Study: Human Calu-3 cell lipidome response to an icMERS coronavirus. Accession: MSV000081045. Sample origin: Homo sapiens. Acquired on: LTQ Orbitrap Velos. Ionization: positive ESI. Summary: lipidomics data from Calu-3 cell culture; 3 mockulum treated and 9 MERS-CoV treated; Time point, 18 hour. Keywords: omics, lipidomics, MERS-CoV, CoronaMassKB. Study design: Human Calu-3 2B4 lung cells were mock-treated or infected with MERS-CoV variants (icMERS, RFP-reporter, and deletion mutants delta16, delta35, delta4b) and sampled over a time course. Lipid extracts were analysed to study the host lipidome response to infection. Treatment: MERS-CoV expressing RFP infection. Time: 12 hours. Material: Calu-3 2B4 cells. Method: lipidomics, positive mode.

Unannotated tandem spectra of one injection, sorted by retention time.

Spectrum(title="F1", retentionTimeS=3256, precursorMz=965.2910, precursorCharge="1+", peaks=[(240.176, 301), (256.261, 294), (283.038, 402), (354.152, 558), (538.899, 426), (604.595, 321), (682.598, 340), (704.437, 624), (780.664, 318), (781.691, 670), (806.690, 541), (807.732, 410), (878.176, 398), (882.873, 380), (890.826, 328), (904.721, 360), (906.791, 536), (930.727, 294), (938.472, 407), (946.874, 999), (947.876, 906), (956.796, 325)])

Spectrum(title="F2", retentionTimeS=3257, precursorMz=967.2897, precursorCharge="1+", peaks=[(541.602, 77), (606.318, 69), (631.766, 127), (632.727, 67), (663.675, 113), (764.827, 63), (772.642, 999), (773.778, 606), (780.626, 95), (781.821, 75), (784.715, 438), (795.012, 93), (839.862, 68), (890.933, 72), (906.847, 63), (907.785, 92), (908.738, 95), (911.822, 69), (921.936, 58), (948.923, 329), (949.885, 175), (951.056, 75)])

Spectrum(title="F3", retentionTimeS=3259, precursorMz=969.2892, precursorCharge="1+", peaks=[(227.118, 206), (392.434, 189), (673.616, 188), (702.146, 189), (718.599, 201), (774.846, 219), (775.915, 184), (785.628, 503), (821.249, 240), (822.190, 174), (840.349, 207), (848.957, 214), (870.033, 516), (908.823, 242), (909.729, 218), (933.953, 403), (947.113, 200), (949.931, 379), (950.797, 560), (951.846, 810), (953.198, 999), (954.320, 285)])

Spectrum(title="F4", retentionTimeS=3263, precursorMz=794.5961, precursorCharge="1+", peaks=[(184.010, 999), (184.978, 181), (186.010, 29), (611.565, 104), (653.597, 58), (735.520, 492)])

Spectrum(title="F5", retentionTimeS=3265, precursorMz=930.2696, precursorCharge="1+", peaks=[(355.070, 56), (356.046, 90), (357.063, 185), (358.077, 122), (359.049, 97), (373.088, 96), (374.172, 58), (429.119, 62), (430.088, 63), (431.110, 244), (432.099, 180), (433.084, 208), (434.133, 71), (447.140, 56), (893.529, 83), (895.085, 999)])

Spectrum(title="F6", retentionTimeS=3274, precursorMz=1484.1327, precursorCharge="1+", peaks=[(716.675, 28), (717.818, 67), (718.665, 999), (732.689, 106), (766.636, 719), (767.629, 53), (768.649, 35), (780.655, 143), (901.728, 31), (949.661, 87), (1425.168, 54)])

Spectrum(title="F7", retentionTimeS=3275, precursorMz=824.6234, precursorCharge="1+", peaks=[(184.007, 277), (185.055, 95), (198.085, 71), (222.134, 57), (461.452, 34), (544.540, 35), (570.481, 62), (613.677, 42), (625.675, 665), (639.691, 999), (640.627, 48), (641.557, 83), (683.698, 220), (723.570, 193), (726.576, 122), (742.038, 55), (742.643, 281), (765.723, 283), (766.646, 846), (781.902, 44), (806.836, 156), (807.778, 35)])

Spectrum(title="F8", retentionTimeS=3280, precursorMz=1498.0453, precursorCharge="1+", peaks=[(364.301, 63), (706.813, 74), (716.637, 54), (731.739, 401), (732.661, 913), (740.793, 65), (746.693, 152), (748.781, 174), (749.625, 186), (750.463, 97), (766.689, 999), (767.801, 349), (780.723, 279), (781.656, 42), (792.771, 53), (794.736, 41), (915.714, 61), (949.748, 397), (950.714, 493), (972.840, 45), (1127.079, 36), (1439.122, 63)])

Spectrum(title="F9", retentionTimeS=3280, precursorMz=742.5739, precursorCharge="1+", peaks=[(184.025, 999), (502.424, 60), (601.619, 971), (681.597, 32), (682.577, 354), (683.548, 144)])

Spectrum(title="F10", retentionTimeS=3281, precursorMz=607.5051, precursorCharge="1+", peaks=[(135.082, 31), (161.133, 22), (169.042, 20), (171.135, 28), (173.047, 31), (183.075, 28), (185.132, 24), (209.104, 33), (211.134, 20), (225.115, 32), (227.204, 21), (261.236, 50), (265.334, 64), (267.264, 45), (279.279, 999), (281.215, 25), (291.226, 40), (293.313, 31), (309.218, 62), (311.344, 33), (551.417, 184), (589.595, 145)])

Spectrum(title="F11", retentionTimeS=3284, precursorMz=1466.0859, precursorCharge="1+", peaks=[(718.658, 230), (719.695, 330), (720.774, 175), (730.932, 49), (731.621, 256), (732.609, 724), (733.776, 64), (734.636, 999), (735.601, 386), (745.774, 51), (746.676, 306), (747.775, 353), (748.721, 258), (760.757, 87), (761.684, 65), (762.736, 86), (915.784, 55), (917.015, 119), (917.754, 574), (918.720, 556), (930.729, 75), (1407.245, 73)])

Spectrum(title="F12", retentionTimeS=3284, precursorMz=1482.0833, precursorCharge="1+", peaks=[(690.616, 85), (716.589, 999), (718.689, 27), (730.620, 113), (734.670, 129), (735.650, 164), (736.686, 142), (737.602, 24), (740.717, 28), (746.649, 121), (747.591, 293), (748.641, 171), (750.742, 30), (761.694, 36), (762.721, 32), (764.730, 24), (766.610, 865), (780.640, 108), (792.721, 30), (899.669, 42), (949.687, 65), (1423.122, 88)])

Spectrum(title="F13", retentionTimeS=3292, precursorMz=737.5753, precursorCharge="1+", peaks=[(125.000, 36), (184.073, 999), (185.077, 361), (186.077, 281), (187.081, 33)])

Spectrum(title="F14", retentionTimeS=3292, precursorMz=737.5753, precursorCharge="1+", peaks=[(183.965, 999), (184.939, 393), (185.956, 290), (187.054, 40)])

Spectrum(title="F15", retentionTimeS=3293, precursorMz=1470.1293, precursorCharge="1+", peaks=[(734.686, 600), (735.647, 999), (736.604, 576), (748.661, 87), (749.660, 148), (750.665, 82), (917.659, 32), (918.730, 62), (919.745, 47), (1411.184, 59)])

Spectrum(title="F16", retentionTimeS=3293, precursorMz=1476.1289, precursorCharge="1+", peaks=[(718.693, 20), (734.671, 929), (742.652, 999), (743.372, 30), (748.681, 135), (756.664, 145), (917.688, 81), (925.689, 56), (1417.191, 61)])

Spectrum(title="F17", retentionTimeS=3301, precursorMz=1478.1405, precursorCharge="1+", peaks=[(716.636, 21), (717.830, 53), (718.671, 999), (732.680, 114), (734.677, 191), (735.730, 33), (743.671, 33), (744.675, 306), (748.712, 44), (758.801, 39), (760.662, 671), (761.734, 32), (774.669, 160), (901.619, 36), (917.692, 36), (943.709, 109), (1419.137, 70)])

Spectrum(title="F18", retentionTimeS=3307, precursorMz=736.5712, peaks=[(125.000, 29), (184.073, 999), (185.077, 251), (186.077, 105)])

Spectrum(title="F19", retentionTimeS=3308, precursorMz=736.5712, peaks=[(183.975, 999), (184.978, 365), (185.991, 152), (359.297, 28), (378.273, 45)])

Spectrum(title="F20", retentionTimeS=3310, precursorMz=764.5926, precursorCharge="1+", peaks=[(125.000, 35), (184.073, 999), (185.077, 435), (186.078, 452), (187.081, 108)])

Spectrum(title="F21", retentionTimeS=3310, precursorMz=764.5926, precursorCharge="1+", peaks=[(184.029, 999), (184.999, 572), (186.005, 515), (187.025, 134), (188.094, 23), (705.562, 68)])

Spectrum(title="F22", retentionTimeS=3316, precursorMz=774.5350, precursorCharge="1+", peaks=[(184.011, 23), (198.000, 126), (385.295, 330), (390.301, 999), (633.620, 33), (756.587, 146)])

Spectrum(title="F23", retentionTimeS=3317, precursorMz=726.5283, peaks=[(266.260, 25), (267.277, 23), (361.303, 208), (362.300, 322), (363.330, 178), (364.293, 873), (365.275, 999), (366.278, 384), (601.604, 96), (602.604, 31), (707.604, 229), (708.612, 319)])

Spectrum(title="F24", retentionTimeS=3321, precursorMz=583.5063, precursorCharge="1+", peaks=[(131.084, 39), (135.043, 34), (149.121, 33), (171.059, 34), (185.073, 40), (201.138, 55), (203.137, 89), (261.219, 42), (267.209, 55), (269.187, 180), (271.175, 44), (277.261, 82), (279.257, 999), (281.236, 36), (285.204, 149), (287.205, 66), (297.332, 36), (481.530, 33), (491.501, 177), (509.533, 105), (547.552, 60), (565.562, 317)])

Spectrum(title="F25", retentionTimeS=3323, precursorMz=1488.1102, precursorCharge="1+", peaks=[(379.214, 59), (523.697, 60), (583.885, 128), (599.910, 201), (718.785, 250), (720.457, 94), (728.728, 999), (733.244, 74), (744.725, 472), (746.940, 72), (758.936, 551), (769.747, 234), (770.827, 511), (774.946, 124), (782.705, 258), (884.751, 292), (905.761, 71), (911.624, 70), (1203.952, 284), (1364.333, 74), (1427.199, 999), (1429.125, 214)])

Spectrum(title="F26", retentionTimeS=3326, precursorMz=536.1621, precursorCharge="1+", peaks=[(147.066, 198), (149.045, 408), (167.055, 32), (221.084, 133), (223.064, 96), (225.043, 30), (239.095, 32), (281.051, 999), (299.061, 506), (326.965, 161), (341.018, 159), (344.976, 145), (355.069, 28), (359.028, 80), (415.037, 398)])

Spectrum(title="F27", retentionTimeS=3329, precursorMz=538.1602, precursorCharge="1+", peaks=[(147.066, 307), (149.045, 641), (149.062, 84), (150.044, 71), (151.042, 170), (221.084, 166), (223.067, 102), (281.051, 859), (282.051, 415), (283.048, 999), (299.061, 435), (300.062, 216), (301.059, 528), (328.963, 181), (341.017, 86), (342.018, 69), (343.015, 194), (346.974, 157), (361.026, 102), (415.036, 116), (416.037, 147), (417.034, 827)])

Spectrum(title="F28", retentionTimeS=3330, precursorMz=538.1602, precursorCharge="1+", peaks=[(281.030, 90), (282.043, 53), (283.028, 138), (301.002, 22), (504.282, 30), (505.141, 410), (520.212, 67), (521.163, 999)])

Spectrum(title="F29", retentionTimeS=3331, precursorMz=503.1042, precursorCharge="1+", peaks=[(147.066, 494), (149.045, 999), (167.055, 84), (221.084, 273), (225.043, 26), (239.095, 61), (265.020, 35), (281.051, 999), (283.030, 23), (299.061, 524), (324.987, 44), (326.966, 424), (341.018, 163), (344.976, 385), (359.029, 83), (399.006, 31), (415.037, 91)])

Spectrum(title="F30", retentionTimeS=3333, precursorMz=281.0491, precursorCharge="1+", peaks=[(93.110, 38), (137.166, 126), (140.185, 114), (156.090, 133), (171.216, 47), (177.012, 31), (185.152, 59), (191.211, 124), (224.262, 73), (235.044, 82), (245.291, 241), (249.097, 77), (263.123, 999), (264.307, 736), (265.143, 787), (266.052, 40), (266.991, 496), (269.178, 55), (270.986, 132)])

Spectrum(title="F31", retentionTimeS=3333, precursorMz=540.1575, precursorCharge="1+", peaks=[(147.066, 212), (149.045, 465), (149.062, 141), (151.041, 296), (223.080, 111), (281.051, 306), (282.051, 248), (283.048, 999), (284.049, 362), (285.045, 394), (299.061, 149), (300.062, 135), (301.059, 507), (302.059, 200), (303.056, 215), (328.963, 111), (343.016, 136), (345.012, 126), (346.973, 113), (417.034, 257), (418.034, 214), (419.032, 668)])

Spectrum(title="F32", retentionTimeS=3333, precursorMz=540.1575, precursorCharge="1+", peaks=[(281.075, 30), (282.054, 31), (283.046, 130), (284.060, 49), (285.050, 61), (301.077, 24), (506.320, 46), (507.166, 437), (522.322, 82), (523.176, 999)])

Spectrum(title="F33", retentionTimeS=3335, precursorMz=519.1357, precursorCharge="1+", peaks=[(147.065, 258), (149.045, 451), (167.055, 33), (221.084, 147), (223.064, 60), (225.042, 29), (239.094, 28), (281.051, 999), (299.061, 484), (326.965, 182), (341.017, 128), (344.976, 175), (355.070, 28), (359.028, 63), (415.037, 179)])

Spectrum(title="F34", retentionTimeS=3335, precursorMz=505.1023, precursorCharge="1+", peaks=[(147.065, 510), (149.045, 999), (149.062, 142), (150.044, 135), (151.041, 276), (221.084, 229), (223.081, 112), (281.051, 630), (282.051, 247), (283.048, 699), (299.061, 308), (300.062, 160), (301.059, 317), (326.965, 128), (327.965, 100), (328.963, 324), (343.015, 228), (344.976, 118), (346.974, 297), (361.026, 130), (416.037, 100), (417.034, 637)])

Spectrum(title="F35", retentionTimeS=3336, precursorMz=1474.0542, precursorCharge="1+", peaks=[(361.251, 71), (364.281, 327), (484.461, 75), (609.646, 57), (706.698, 114), (714.773, 85), (724.459, 526), (730.903, 92), (731.719, 46), (732.594, 91), (740.770, 125), (744.662, 503), (749.766, 190), (750.583, 999), (768.729, 92), (775.351, 47), (815.303, 55), (913.874, 46), (946.818, 63), (973.045, 58), (1415.129, 82), (1456.218, 43)])

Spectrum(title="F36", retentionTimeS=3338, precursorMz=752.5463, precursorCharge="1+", peaks=[(266.262, 36), (267.253, 41), (361.244, 70), (362.323, 119), (363.335, 93), (364.296, 811), (365.297, 999), (366.280, 529), (387.317, 238), (388.331, 490), (389.351, 385), (390.319, 329), (391.294, 511), (392.303, 303), (611.707, 27), (693.583, 46), (733.829, 41), (734.626, 502)])

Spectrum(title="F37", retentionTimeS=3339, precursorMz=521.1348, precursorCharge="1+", peaks=[(281.065, 243), (282.052, 127), (283.053, 323), (299.070, 42), (300.100, 24), (301.055, 66), (417.086, 26), (504.160, 74), (505.167, 999)])

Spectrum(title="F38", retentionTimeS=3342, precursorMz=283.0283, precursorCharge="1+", peaks=[(97.057, 28), (111.001, 25), (123.074, 22), (128.099, 27), (135.078, 30), (137.134, 21), (141.968, 30), (149.084, 26), (156.125, 26), (163.118, 37), (170.101, 36), (177.141, 26), (181.178, 22), (184.201, 45), (191.144, 21), (212.233, 34), (226.264, 45), (247.216, 546), (248.264, 123), (265.235, 999), (266.305, 235), (266.996, 59)])

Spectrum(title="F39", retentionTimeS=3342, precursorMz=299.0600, peaks=[(283.888, 999)])

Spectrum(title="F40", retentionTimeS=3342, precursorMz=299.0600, peaks=[(67.090, 46), (144.102, 121), (196.210, 67), (199.126, 59), (214.149, 36), (225.230, 67), (227.153, 44), (235.026, 54), (239.230, 64), (240.139, 54), (243.146, 60), (245.143, 93), (253.272, 110), (254.159, 46), (256.173, 29), (257.195, 111), (263.271, 35), (281.169, 798), (282.242, 256), (283.075, 999), (283.753, 62), (296.966, 33)])

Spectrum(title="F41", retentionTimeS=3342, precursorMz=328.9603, peaks=[(312.941, 9), (313.938, 6), (328.963, 999)])

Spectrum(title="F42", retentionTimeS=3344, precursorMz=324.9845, peaks=[(309.963, 5), (324.986, 999)])

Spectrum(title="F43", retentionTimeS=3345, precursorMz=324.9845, peaks=[(83.098, 65), (85.043, 78), (110.994, 82), (113.119, 190), (122.088, 364), (123.110, 188), (131.050, 159), (149.171, 103), (162.004, 195), (179.196, 246), (197.175, 346), (213.086, 110), (233.183, 171), (239.038, 459), (261.201, 438), (265.131, 424), (267.242, 910), (271.202, 520), (278.248, 312), (279.242, 662), (283.045, 999), (307.306, 893)])

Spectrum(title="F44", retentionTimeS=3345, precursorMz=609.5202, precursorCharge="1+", peaks=[(144.961, 46), (149.063, 46), (171.033, 38), (185.073, 43), (199.108, 51), (201.081, 41), (203.197, 74), (213.072, 59), (261.320, 40), (269.171, 100), (277.245, 72), (279.213, 999), (285.188, 87), (287.281, 83), (305.230, 327), (311.284, 77), (313.279, 49), (355.179, 38), (517.507, 82), (535.629, 64), (573.539, 58), (591.573, 385)])

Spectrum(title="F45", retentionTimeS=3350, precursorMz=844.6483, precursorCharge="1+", peaks=[(183.984, 75), (659.609, 158), (661.603, 23), (784.552, 118), (785.538, 683), (786.626, 999), (826.790, 20)])

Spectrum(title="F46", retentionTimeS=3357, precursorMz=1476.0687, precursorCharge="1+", peaks=[(585.592, 136), (690.596, 737), (704.653, 174), (716.667, 896), (726.538, 126), (730.588, 128), (731.676, 82), (732.630, 736), (733.534, 135), (742.693, 75), (744.700, 739), (746.741, 71), (750.627, 225), (758.804, 192), (760.637, 999), (769.806, 131), (774.569, 129), (786.609, 930), (787.339, 71), (800.812, 169), (872.669, 82), (1417.099, 149)])

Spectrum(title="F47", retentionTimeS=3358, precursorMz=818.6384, peaks=[(183.984, 999), (255.268, 26), (309.308, 35), (504.383, 265), (505.368, 118), (506.415, 21), (552.474, 38), (578.367, 51), (619.748, 28), (632.736, 38), (633.654, 195), (677.375, 417), (678.170, 24), (695.629, 32), (720.494, 40), (730.107, 27), (730.971, 31), (758.590, 58), (759.571, 199), (760.720, 84), (800.743, 31)])

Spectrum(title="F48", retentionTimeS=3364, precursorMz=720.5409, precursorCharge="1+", peaks=[(95.085, 31), (109.101, 21), (184.073, 999), (185.077, 126), (186.077, 40), (266.256, 20), (577.518, 55), (578.522, 67), (579.525, 571)])

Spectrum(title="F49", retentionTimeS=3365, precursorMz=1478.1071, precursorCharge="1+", peaks=[(611.564, 69), (691.973, 69), (692.602, 176), (706.677, 46), (718.575, 999), (732.685, 145), (733.641, 69), (734.532, 39), (744.748, 115), (745.743, 60), (751.631, 34), (752.738, 34), (760.608, 802), (761.846, 60), (762.681, 46), (774.729, 137), (786.636, 245), (787.716, 37), (788.707, 53), (901.816, 40), (943.683, 102), (1419.294, 70)])

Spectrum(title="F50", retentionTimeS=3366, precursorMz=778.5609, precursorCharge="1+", peaks=[(292.351, 23), (293.260, 34), (387.286, 247), (388.289, 421), (389.291, 310), (390.274, 713), (391.286, 999), (392.277, 568), (637.535, 90), (719.524, 190), (759.688, 32), (760.593, 362)])

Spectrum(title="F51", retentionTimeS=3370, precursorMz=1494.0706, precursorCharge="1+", peaks=[(390.328, 40), (577.639, 89), (707.747, 46), (718.688, 65), (732.638, 299), (733.645, 592), (734.639, 999), (747.772, 53), (748.640, 164), (760.676, 998), (761.666, 383), (762.596, 167), (774.642, 218), (775.700, 108), (776.688, 174), (787.706, 35), (917.769, 71), (943.716, 98), (944.758, 99), (945.796, 51), (1435.064, 106), (1494.076, 43)])

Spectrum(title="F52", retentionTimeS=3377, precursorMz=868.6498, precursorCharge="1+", peaks=[(307.179, 27), (464.387, 30), (586.241, 20), (669.532, 21), (683.607, 237), (685.572, 39), (770.577, 25), (783.721, 29), (786.652, 26), (808.484, 86), (809.589, 273), (810.612, 999), (850.697, 84)])

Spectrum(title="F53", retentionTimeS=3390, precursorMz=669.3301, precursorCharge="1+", peaks=[(277.267, 122), (295.267, 999), (340.004, 375), (650.688, 66), (652.199, 856)])

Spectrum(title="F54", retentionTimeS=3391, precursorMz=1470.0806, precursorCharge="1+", peaks=[(363.320, 59), (364.303, 114), (486.413, 24), (585.764, 47), (603.567, 999), (725.546, 67), (726.634, 524), (736.750, 20), (744.501, 613), (745.387, 24), (885.556, 21), (966.887, 144), (991.122, 37)])

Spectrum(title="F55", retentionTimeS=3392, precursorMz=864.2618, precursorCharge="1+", peaks=[(125.000, 22), (149.045, 30), (184.073, 999), (185.077, 127), (221.084, 24), (223.064, 46), (237.079, 181), (262.050, 23), (266.999, 68), (281.051, 132), (285.009, 60), (299.061, 47), (341.018, 158), (355.069, 364), (359.027, 77), (371.100, 21), (429.088, 40)])

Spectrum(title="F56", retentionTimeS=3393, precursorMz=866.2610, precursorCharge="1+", peaks=[(281.068, 100), (340.968, 52), (355.058, 544), (356.048, 278), (357.044, 320), (371.130, 118), (373.090, 73), (429.130, 116), (430.078, 64), (431.090, 109), (445.104, 129), (446.201, 71), (447.121, 100), (503.212, 109), (504.208, 99), (505.192, 216), (521.225, 57), (578.313, 59), (579.226, 96), (816.313, 231), (817.165, 999), (831.157, 308)])

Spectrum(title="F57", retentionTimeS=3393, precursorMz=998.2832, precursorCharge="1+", peaks=[(251.027, 31), (266.972, 55), (280.995, 185), (282.087, 96), (299.171, 28), (341.005, 136), (342.095, 68), (355.050, 286), (356.056, 236), (371.100, 156), (372.111, 54), (429.080, 441), (430.104, 388), (445.122, 133), (446.180, 125), (503.077, 396), (504.175, 393), (519.217, 73), (725.036, 27), (726.191, 52), (962.442, 115), (964.028, 999)])

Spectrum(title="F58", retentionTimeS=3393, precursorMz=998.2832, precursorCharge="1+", peaks=[(222.989, 29), (267.036, 101), (281.001, 305), (284.949, 41), (299.032, 47), (325.006, 56), (341.074, 194), (355.038, 583), (359.000, 40), (371.087, 322), (429.082, 938), (445.114, 252), (503.117, 821), (519.118, 82), (577.285, 41), (651.010, 59), (725.078, 88), (741.333, 36), (947.070, 39), (961.556, 51), (962.555, 318), (963.270, 999)])

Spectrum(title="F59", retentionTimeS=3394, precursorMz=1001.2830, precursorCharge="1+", peaks=[(281.076, 118), (282.058, 80), (283.004, 67), (342.070, 69), (343.054, 87), (355.111, 161), (356.098, 167), (357.168, 154), (371.096, 105), (372.180, 89), (373.187, 80), (429.101, 271), (430.164, 283), (431.113, 269), (432.105, 160), (447.217, 73), (503.208, 152), (504.164, 236), (505.123, 242), (506.227, 149), (964.930, 122), (966.178, 999)])

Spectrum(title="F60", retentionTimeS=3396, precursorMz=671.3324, peaks=[(277.273, 76), (295.243, 570), (296.287, 217), (297.289, 273), (340.047, 140), (341.098, 83), (342.069, 209), (651.614, 30), (652.430, 45), (653.045, 56), (654.200, 999)])
